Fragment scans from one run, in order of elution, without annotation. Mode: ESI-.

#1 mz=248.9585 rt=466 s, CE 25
112.984:100 126.903:1 136.908:3 152.915:1 154.972:1 180.910:26 198.920:1

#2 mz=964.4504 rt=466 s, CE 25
124.163:7 226.824:12 226.850:12 255.231:17 277.932:6 391.223:25 518.247:17 741.444:12 747.092:7 828.474:100 896.468:52

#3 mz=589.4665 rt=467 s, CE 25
80.973:3 110.969:4 112.984:16 126.903:9 140.935:4 180.899:4 180.971:5 228.276:3 248.958:8 316.884:4 384.875:5 409.433:4 589.466:100

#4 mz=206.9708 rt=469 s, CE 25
75.001:1 118.991:17 121.028:3 138.999:2 161.044:3 162.981:100 163.074:1 164.894:3 206.971:48

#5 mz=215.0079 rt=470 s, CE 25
214.958:1 215.008:100 215.046:1 215.056:1

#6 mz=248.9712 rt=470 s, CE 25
112.984:93 136.908:3 152.916:1 154.973:1 180.911:24 180.972:1 198.922:2 248.971:100

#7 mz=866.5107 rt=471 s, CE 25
112.984:100 112.992:14 143.151:7 144.884:8 533.657:7

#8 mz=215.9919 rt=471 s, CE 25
144.007:2 215.992:100

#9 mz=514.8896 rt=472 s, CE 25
83.030:16 90.929:14 110.922:18 117.082:15 174.954:100 197.188:17 242.942:44 310.868:34 387.258:18

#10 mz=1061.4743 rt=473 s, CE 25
107.978:2 152.994:2 172.893:2 222.999:3 241.010:11 255.231:11 262.993:5 297.038:2 303.230:14 310.890:3 330.978:20 391.226:8 398.965:16 439.220:2 472.944:2 553.272:9 583.972:2 633.309:2 857.514:100

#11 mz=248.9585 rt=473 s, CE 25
112.984:100 136.908:3 180.910:30

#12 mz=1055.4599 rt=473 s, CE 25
92.960:9 106.050:10 216.924:10 236.947:19 295.289:11 324.962:81 358.933:12 392.948:77 398.997:36 417.010:100 609.231:16 637.073:11 637.226:14 655.239:41 677.218:13 703.243:14 835.500:12 1005.454:10

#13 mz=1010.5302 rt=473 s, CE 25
112.984:100 180.971:10 241.009:5 303.232:5 304.233:5 313.163:5 324.961:5 417.006:8 672.211:4 688.837:5 857.511:25 858.526:21

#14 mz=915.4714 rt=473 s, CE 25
110.927:4 149.950:4 152.995:6 241.010:17 255.232:12 303.230:19 391.224:13 553.275:10 775.842:4 813.829:4 857.512:100 915.475:5

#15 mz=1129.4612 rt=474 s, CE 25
255.231:8 262.990:7 303.231:10 307.192:6 330.978:30 398.965:58 466.954:6 551.728:5 553.279:9 857.514:100

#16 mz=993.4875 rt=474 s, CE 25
78.957:2 152.994:4 223.000:3 241.010:13 255.231:12 259.022:1 259.242:1 297.036:2 303.230:16 315.046:3 355.031:1 391.223:10 409.235:1 553.275:10 571.289:2 601.276:2 639.256:1 857.513:100 925.486:1

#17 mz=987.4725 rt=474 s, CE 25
127.885:4 131.829:4 161.063:4 214.894:5 236.946:16 254.956:6 342.973:6 371.003:14 398.999:40 417.008:100 552.810:5 609.232:17 655.234:30 657.236:9 703.236:18

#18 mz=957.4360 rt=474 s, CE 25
85.965:15 96.958:43 126.903:24 138.831:15 197.208:15 228.273:19 294.926:16 303.228:14 312.940:70 313.835:15 326.919:31 386.978:35 418.962:19 569.178:17 625.205:100 657.197:94 672.786:18 673.204:58 686.134:14 957.434:70

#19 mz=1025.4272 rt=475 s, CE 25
91.069:19 126.903:27 151.958:22 168.039:27 312.942:37 320.896:22 326.917:28 362.917:52 451.533:23 625.206:100 657.196:42 673.205:71 957.442:63

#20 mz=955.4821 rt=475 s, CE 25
96.958:100 110.928:13 241.010:16 303.231:18 376.945:12 857.509:94 919.296:11

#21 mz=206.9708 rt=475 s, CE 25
118.991:15 121.028:3 137.134:1 139.006:1 161.044:3 162.981:100 163.003:1 163.015:1 164.894:3 206.971:46

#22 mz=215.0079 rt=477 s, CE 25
215.008:100 215.047:1 215.057:1 215.128:1

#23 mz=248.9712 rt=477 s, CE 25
112.984:61 127.826:1 137.977:1 154.973:1 180.910:16 198.922:1 230.927:1 248.971:100

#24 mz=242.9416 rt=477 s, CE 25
110.023:3 125.095:1 146.959:28 174.954:100 200.054:2

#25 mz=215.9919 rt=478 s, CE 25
144.007:2 215.991:100

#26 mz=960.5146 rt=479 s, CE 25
110.975:4 112.984:100 180.971:10 318.311:6

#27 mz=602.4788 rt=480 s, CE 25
110.925:1 168.032:1 257.709:1 341.786:1 543.164:1 602.479:100

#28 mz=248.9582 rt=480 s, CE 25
110.919:1 112.984:100 136.908:2 180.911:22 198.921:1

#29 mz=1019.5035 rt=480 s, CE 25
78.885:1 78.958:2 79.053:1 102.955:2 123.143:2 137.130:1 152.994:5 168.031:1 220.878:2 222.999:3 241.010:15 281.247:18 297.035:3 303.230:18 312.265:1 315.046:3 355.031:1 417.239:9 452.273:2 474.380:1 579.290:11 597.303:2 601.273:3 619.268:1 665.269:2 883.529:100 913.597:2

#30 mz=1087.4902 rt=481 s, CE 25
85.002:4 152.995:6 201.032:5 230.235:6 241.009:12 264.911:5 281.247:12 291.217:4 303.230:15 330.975:22 398.965:19 417.235:7 422.752:6 555.054:5 579.287:8 678.204:6 883.531:100

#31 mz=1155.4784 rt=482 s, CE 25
281.244:16 330.979:22 398.963:63 451.952:16 527.619:14 538.456:17 758.263:14 827.526:16 883.534:100 1097.874:16 1113.773:22

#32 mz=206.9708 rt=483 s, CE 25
110.924:1 118.991:15 121.028:4 139.000:2 161.044:3 162.981:100 163.075:1 164.894:2 206.971:45

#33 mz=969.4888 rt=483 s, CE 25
82.972:2 96.958:2 152.995:2 222.999:3 241.011:16 255.231:12 279.231:12 297.034:3 337.956:3 391.223:13 553.275:7 577.273:3 728.127:3 833.513:100

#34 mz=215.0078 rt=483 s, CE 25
214.959:1 215.008:100

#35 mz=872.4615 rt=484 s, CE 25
152.994:13 205.982:4 230.925:4 255.231:21 280.016:5 303.232:8 391.222:27 431.214:6 439.222:7 518.249:31 566.243:10 717.439:14 804.476:100 872.466:23

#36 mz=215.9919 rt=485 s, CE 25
144.007:2 215.991:100

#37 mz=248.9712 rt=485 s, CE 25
108.090:1 112.984:75 136.908:3 148.875:1 152.916:1 180.911:20 198.921:1 248.971:100

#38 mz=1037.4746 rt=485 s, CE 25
77.883:4 103.117:5 120.061:6 152.827:5 201.249:7 241.010:8 255.233:8 279.233:8 330.980:9 398.966:16 553.276:7 560.074:7 833.515:100

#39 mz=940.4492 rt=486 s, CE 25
79.103:8 97.040:10 100.984:8 147.917:8 383.433:7 391.223:20 439.444:8 518.245:13 717.442:12 804.475:100 872.456:56

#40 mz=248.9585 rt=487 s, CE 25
112.984:100 136.908:3 180.910:24 180.972:2

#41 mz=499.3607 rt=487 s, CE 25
75.018:5 77.954:5 97.064:7 115.941:6 125.095:100 156.941:6 158.976:13 174.954:6 187.095:46 226.963:10 234.930:6 243.122:39 255.231:96 261.132:49 294.886:12 350.052:6

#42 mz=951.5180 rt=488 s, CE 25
126.903:4 156.957:5 168.026:5 227.758:13 241.010:16 270.224:5 281.246:15 303.230:15 320.033:5 417.239:8 487.169:5 579.286:6 638.550:5 638.768:5 701.389:5 883.532:100

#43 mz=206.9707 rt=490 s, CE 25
75.001:1 118.991:15 121.028:3 138.999:1 161.044:2 162.981:100 164.893:2 206.971:48

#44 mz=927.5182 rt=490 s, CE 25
102.955:5 152.993:4 214.877:2 241.009:12 254.752:3 279.231:15 281.246:12 297.035:4 417.237:10 579.290:7 859.528:100

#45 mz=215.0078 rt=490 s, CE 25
214.958:1 215.008:100 215.056:1 215.126:1

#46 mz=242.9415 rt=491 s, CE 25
110.023:4 146.959:27 152.034:1 174.954:100 183.169:1 200.053:2 225.148:2 228.280:2

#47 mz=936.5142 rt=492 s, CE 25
76.975:4 112.984:100 123.129:6 126.904:7 129.974:14 144.885:6 168.033:5 696.198:6

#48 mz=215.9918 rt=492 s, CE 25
144.007:2 215.992:100

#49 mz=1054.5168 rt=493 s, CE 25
81.979:2 112.984:100 136.908:3 139.103:2 168.044:2 180.896:3 180.912:2 180.971:10 248.897:4 248.959:5 582.621:2 977.751:2

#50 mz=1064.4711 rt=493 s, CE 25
102.947:36 112.867:9 146.937:89 174.954:20 189.930:10 190.926:100 202.053:10 368.197:11 436.503:9 593.100:9 594.845:11 730.392:9 859.524:11 956.641:12

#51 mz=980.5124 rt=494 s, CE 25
80.876:3 118.964:6 146.959:36 174.954:100 449.248:4

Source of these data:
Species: Mus musculus
Mass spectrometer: Thermo Q Exactive Plus Orbitrap
Time: 16 weeks
Treatment: high-fat diet
Method: negative mode, reversed phase C18
Genotype: wild type
Material: liver
Run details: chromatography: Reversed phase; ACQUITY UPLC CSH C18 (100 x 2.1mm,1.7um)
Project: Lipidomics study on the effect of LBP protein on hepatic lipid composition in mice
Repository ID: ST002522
